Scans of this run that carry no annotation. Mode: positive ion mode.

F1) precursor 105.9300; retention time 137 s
<pre>
[51.9867,45]
[64.9040,58]
[73.9449,217]
[73.9862,59]
[74.0151,59]
[77.0175,46]
[78.8865,62]
[86.9031,68]
[87.9445,999]
</pre>

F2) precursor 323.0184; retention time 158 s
<pre>
[223.0389,13]
[251.0340,140]
[295.0238,189]
[304.0241,65]
[305.0277,12]
[323.0185,999]
</pre>

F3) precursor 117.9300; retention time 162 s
<pre>
[55.9344,780]
[67.9211,347]
[71.8832,343]
[72.9248,314]
[73.9449,965]
[91.0771,314]
[92.1075,350]
[99.9350,999]
[105.9348,486]
[111.9142,371]
</pre>

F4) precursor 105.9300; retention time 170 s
<pre>
[53.9620,58]
[62.9913,61]
[70.9152,56]
[73.9450,131]
[80.9282,67]
[85.0141,69]
[87.9445,999]
[88.9597,62]
</pre>

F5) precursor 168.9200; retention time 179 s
<pre>
[55.8902,71]
[58.9444,67]
[66.9382,66]
[71.9017,68]
[78.9025,60]
[96.0977,73]
[105.9348,108]
[109.0650,88]
[119.9513,145]
[123.0805,161]
[127.0391,304]
[140.9756,69]
[141.0915,125]
[149.9066,195]
[150.9146,999]
[151.0139,107]
[151.0752,274]
[151.1114,183]
[161.9837,77]
</pre>

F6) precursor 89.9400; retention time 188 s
<pre>
[68.9934,370]
[72.0442,41]
[77.9987,999]
[78.9989,104]
[82.9965,865]
[87.0040,418]
[88.0040,47]
</pre>

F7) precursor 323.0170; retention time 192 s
<pre>
[223.0389,14]
[251.0339,142]
[295.0237,185]
[304.0241,66]
[305.0275,12]
[323.0184,999]
</pre>

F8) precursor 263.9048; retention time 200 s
<pre>
[81.9419,191]
[90.9473,214]
[105.9347,254]
[119.9509,742]
[151.0389,450]
[156.0226,193]
[160.1383,208]
[185.9789,805]
[186.0757,316]
[201.9132,196]
[204.0754,248]
[204.0873,343]
[209.0842,181]
[217.8599,791]
[222.8440,420]
[222.8746,282]
[235.8704,999]
[236.8339,864]
[240.8560,375]
[245.8947,772]
[245.9391,773]
[246.0663,749]
[246.0982,349]
[246.8190,454]
[250.9589,345]
[254.8448,231]
[256.2427,201]
[263.9055,720]
</pre>

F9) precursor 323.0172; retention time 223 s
<pre>
[223.0389,14]
[251.0340,143]
[295.0238,191]
[304.0241,68]
[305.0275,13]
[323.0185,999]
</pre>

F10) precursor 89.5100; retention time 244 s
<pre>
[60.0271,62]
[68.9934,164]
[72.0443,68]
[77.9987,999]
[82.9964,845]
[85.1088,60]
[87.0040,348]
</pre>

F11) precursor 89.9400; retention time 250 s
<pre>
[54.0328,56]
[64.9066,56]
[66.9730,62]
[68.9935,253]
[72.9349,128]
[73.0709,66]
[77.9987,999]
[78.9051,63]
[78.9988,109]
[82.9965,631]
[83.9965,61]
[87.0041,241]
[88.0043,187]
[88.1024,65]
</pre>

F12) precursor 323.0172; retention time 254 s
<pre>
[223.0389,15]
[251.0340,150]
[295.0238,197]
[304.0242,68]
[305.0275,12]
[323.0185,999]
</pre>

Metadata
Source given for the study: environmental samples
Mass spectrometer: LTQ Orbitrap Velos Pro
Preparation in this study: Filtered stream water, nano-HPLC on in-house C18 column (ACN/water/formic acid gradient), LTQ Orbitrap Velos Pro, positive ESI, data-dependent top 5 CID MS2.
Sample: material: stream water; time: day 0; microcosm type: abiotic; health: hydraulic fracturing impacted; setting: Laurel stream; treatment: DBNPA biocide
Project: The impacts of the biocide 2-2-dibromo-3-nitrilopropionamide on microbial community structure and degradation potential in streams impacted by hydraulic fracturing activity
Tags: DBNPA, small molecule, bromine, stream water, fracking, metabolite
